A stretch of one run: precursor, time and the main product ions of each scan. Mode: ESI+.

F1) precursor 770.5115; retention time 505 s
107.093 12
108.081 100
109.079 59
114.090 10
154.098 12
168.041 11
175.132 12
213.115 10
226.937 10
251.179 15
277.065 11
288.201 12
334.172 13
360.953 21
390.266 11
417.012 14
608.396 11
685.408 12
686.423 15
687.428 14
768.357 12
768.850 11

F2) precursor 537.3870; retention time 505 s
149.043 49
161.137 34
184.889 38
207.043 36
244.799 31
245.234 38
249.001 32
250.142 32
266.994 49
269.932 37
270.119 31
281.054 100
282.047 47
296.792 33
299.058 45
326.965 36
327.990 36
344.976 51
346.976 38
521.304 32
535.404 33
537.392 36

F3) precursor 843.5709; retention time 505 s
57.989 36
97.104 34
112.947 35
178.124 63
178.159 69
179.183 35
185.111 94
185.187 36
186.127 34
254.158 36
309.128 34
403.126 42
415.301 34
561.326 41
685.439 49
686.407 50
755.505 100
756.516 70
757.527 53
808.527 46
813.186 45
815.549 35

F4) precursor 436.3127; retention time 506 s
267.296 4
324.194 9
337.207 9
350.220 8
351.217 23
352.222 9
364.219 10
365.234 9
378.253 7
379.253 4
380.257 100
381.261 38
383.203 5
404.259 7
404.309 6
406.272 12
407.277 8
411.234 5
419.337 6
420.287 49
421.297 28
422.298 8

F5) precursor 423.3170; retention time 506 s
147.108 21
181.128 18
202.126 17
210.124 18
212.154 17
310.197 18
329.726 19
343.241 18
351.204 18
352.218 27
361.208 28
374.030 17
377.253 27
391.265 36
392.100 19
392.272 39
393.277 18
394.276 25
407.292 100
408.293 44
409.303 26
421.276 17

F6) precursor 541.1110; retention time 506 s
95.083 56
149.135 50
150.060 55
185.092 42
193.062 48
240.769 49
292.219 46
299.063 55
300.062 100
313.296 47
337.140 48
361.019 45
417.026 47
464.525 56
497.389 61
516.262 55
525.433 49
526.261 47
537.889 50
539.243 47
539.425 77
539.442 71

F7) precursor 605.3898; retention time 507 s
98.981 46
168.936 77
179.067 100
180.076 55
194.014 48
223.153 47
282.140 47
297.870 45
372.161 47
417.998 47
433.253 47
434.252 50
493.277 88
507.275 51
516.439 47
545.387 63
546.374 48
565.442 77
568.018 47
575.371 56
602.453 56
603.547 88

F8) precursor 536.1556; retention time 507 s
111.051 26
119.084 33
147.064 81
149.041 33
205.094 26
223.068 36
233.170 28
239.092 34
265.022 36
266.999 40
281.050 67
282.039 34
299.063 100
300.069 34
326.968 43
341.009 26
345.972 36
415.021 33
416.045 26
483.487 27
533.474 33
534.329 25

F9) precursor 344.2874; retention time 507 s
174.090 9
230.153 15
244.171 10
245.176 7
246.184 4
258.182 5
313.237 5
314.249 20
315.252 6
319.216 4
328.263 100
329.266 47

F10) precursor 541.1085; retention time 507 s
102.914 73
148.063 54
149.047 80
158.961 63
179.135 51
215.189 67
227.804 68
284.053 51
285.026 58
285.188 51
300.060 52
301.052 62
302.070 51
328.975 100
344.977 58
379.314 55
397.308 54
402.918 54
443.412 60
480.656 67
503.356 52
539.424 89

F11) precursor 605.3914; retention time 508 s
114.092 34
133.069 66
135.042 34
161.062 63
176.100 40
179.073 37
200.951 33
207.066 95
208.064 48
225.074 51
409.114 32
433.244 40
433.253 49
439.218 63
493.270 100
494.282 32
545.383 45
546.370 42
569.362 34
602.482 46
603.415 52
603.480 41

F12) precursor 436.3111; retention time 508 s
121.102 22
133.023 18
133.099 19
135.123 24
161.096 20
213.008 18
241.133 22
243.171 21
246.045 17
259.239 22
307.235 28
335.210 20
351.212 20
351.283 22
364.229 17
380.264 40
392.242 17
406.281 18
407.276 17
433.287 18
434.355 17
436.315 100

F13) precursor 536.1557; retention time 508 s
99.078 26
135.123 33
147.064 87
149.043 90
150.050 44
151.052 43
239.104 30
267.009 26
281.051 63
282.046 56
283.023 41
299.062 100
300.068 40
326.962 37
328.957 33
341.017 47
344.974 45
415.027 25
416.023 36
497.405 26
533.328 30
534.325 33

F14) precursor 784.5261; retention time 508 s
107.079 11
122.095 100
123.093 31
124.085 23
127.151 9
187.156 9
216.985 8
249.922 8
344.304 15
360.062 8
383.162 8
443.358 8
445.359 11
495.266 17
552.328 9
607.361 9
607.398 8
751.518 8
765.453 8
780.499 8
781.537 16
782.752 8

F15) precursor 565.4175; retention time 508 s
53.896 11
109.103 12
203.182 10
225.180 11
371.240 11
378.036 11
397.233 11
406.232 12
414.948 14
416.100 12
432.917 11
458.143 12
465.294 14
479.818 11
523.314 15
526.424 10
526.493 11
547.757 10
562.283 16
562.373 11
563.372 100
565.423 30

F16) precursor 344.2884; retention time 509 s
174.090 5
188.102 5
202.122 4
230.152 10
231.159 7
232.170 4
244.165 6
245.176 8
246.182 5
258.181 5
314.246 19
315.249 8
328.263 100
329.267 49
330.272 8

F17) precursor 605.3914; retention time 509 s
85.909 28
157.062 25
161.061 65
179.064 30
207.063 36
208.078 30
222.847 33
225.076 100
226.074 26
236.728 25
277.210 26
383.141 32
433.249 32
439.204 35
440.207 26
537.430 27
545.384 69
546.383 75
547.363 31
603.395 47
603.406 34
603.425 57

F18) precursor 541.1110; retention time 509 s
88.981 27
119.086 30
123.110 29
143.077 27
151.035 29
171.063 32
203.138 29
248.988 27
265.964 30
284.056 30
334.030 30
417.037 27
481.393 29
481.931 28
499.362 29
522.854 32
533.333 28
538.390 35
539.224 45
539.279 27
539.467 32
541.118 100

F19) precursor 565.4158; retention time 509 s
107.970 12
108.082 16
113.099 14
137.145 14
184.884 12
198.077 11
220.760 18
226.949 18
264.156 12
285.221 11
370.244 11
389.248 12
442.390 18
444.431 13
451.369 13
509.416 12
521.438 12
523.334 25
524.401 12
549.785 11
562.386 28
563.380 100

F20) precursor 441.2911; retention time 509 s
109.105 61
120.085 45
131.079 44
140.143 58
149.130 44
174.083 49
193.967 47
218.092 56
236.985 53
244.181 48
245.240 49
249.164 60
277.244 44
296.189 51
329.141 51
353.167 90
357.371 59
383.247 57
393.347 45
405.342 47
414.186 51
439.298 100

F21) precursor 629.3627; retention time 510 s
109.061 13
203.186 12
219.169 16
258.320 17
268.130 12
269.991 13
285.817 15
289.168 15
306.914 16
329.188 12
345.158 14
362.245 12
371.260 12
381.290 14
382.293 14
421.420 13
463.317 12
545.402 16
602.437 13
627.393 14
627.531 16
629.367 100

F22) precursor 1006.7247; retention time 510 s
52.053 8
115.074 13
133.133 7
147.105 7
259.925 7
286.231 6
294.158 7
294.236 7
343.996 7
344.291 100
345.299 24
346.298 8
347.896 8
515.919 7
743.730 7
778.470 8
966.636 9
1002.370 7
1003.269 8
1004.278 7
1004.664 12
1005.214 7

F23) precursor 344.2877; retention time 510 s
107.083 9
132.080 12
145.000 11
147.110 10
152.885 11
173.118 9
174.090 20
176.111 10
200.144 10
216.138 14
216.265 10
230.151 36
232.173 10
244.172 10
245.179 15
250.725 11
296.867 10
313.227 13
314.248 27
328.263 100
329.265 53
330.275 17

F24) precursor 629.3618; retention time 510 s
109.086 10
114.039 9
216.991 9
232.199 12
255.153 9
342.276 8
396.320 9
427.336 8
439.209 9
451.237 11
487.293 8
497.271 10
523.286 11
526.899 10
564.381 8
575.380 10
612.158 9
626.372 9
626.405 11
626.902 10
627.407 17
629.367 100

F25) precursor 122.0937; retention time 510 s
53.057 21
91.887 35
92.049 33
95.042 30
106.064 99
107.072 100
108.878 7
122.096 52

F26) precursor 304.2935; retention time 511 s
91.052 36
92.059 13
120.081 18
129.987 14
138.084 22
146.095 17
151.174 18
160.114 18
166.193 18
177.140 16
184.113 19
186.123 16
188.069 14
196.116 14
199.132 17
208.908 15
212.232 100
262.125 16
274.154 15
286.209 17
301.159 15
302.241 15

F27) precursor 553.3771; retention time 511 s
95.050 35
107.962 36
129.987 33
131.083 33
204.109 33
212.177 40
223.055 47
226.951 37
250.151 44
296.340 37
306.220 47
337.281 37
369.196 42
383.664 34
385.194 51
385.264 49
413.020 36
443.324 33
550.618 100
551.356 75
551.615 84
551.683 47

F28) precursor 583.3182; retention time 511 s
149.135 22
179.068 20
227.122 20
231.126 24
369.360 23
414.352 23
433.099 23
448.295 19
461.010 23
497.280 46
498.279 22
513.372 19
514.816 22
539.422 25
580.342 19
581.056 27
581.363 33
581.413 37
581.471 40
581.481 20
581.499 54
583.323 100

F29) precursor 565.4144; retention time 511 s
100.077 16
122.097 16
133.101 18
145.118 21
147.083 18
175.132 17
198.122 16
242.957 15
246.854 21
292.127 20
302.224 19
306.209 21
363.154 20
371.248 18
384.331 17
434.347 16
524.375 16
525.433 16
552.331 18
562.402 21
562.856 23
563.373 100

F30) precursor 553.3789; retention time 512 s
133.931 8
142.077 8
147.120 10
162.139 9
173.052 8
203.177 7
255.150 7
265.150 7
358.052 7
369.237 7
384.171 8
387.248 8
429.070 8
465.244 9
512.155 8
521.054 8
538.498 8
550.637 27
551.363 16
551.417 11
551.632 9
553.384 100

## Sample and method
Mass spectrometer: maXis
Preparation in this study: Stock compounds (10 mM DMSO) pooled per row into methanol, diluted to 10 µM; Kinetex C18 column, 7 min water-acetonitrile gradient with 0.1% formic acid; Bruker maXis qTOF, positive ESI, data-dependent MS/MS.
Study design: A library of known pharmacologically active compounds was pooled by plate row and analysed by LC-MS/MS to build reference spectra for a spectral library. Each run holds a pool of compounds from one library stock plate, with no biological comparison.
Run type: standard
Dose: 10 µM
Extract: methanol
Study: NIH Pharmacologically Active Library
Accession: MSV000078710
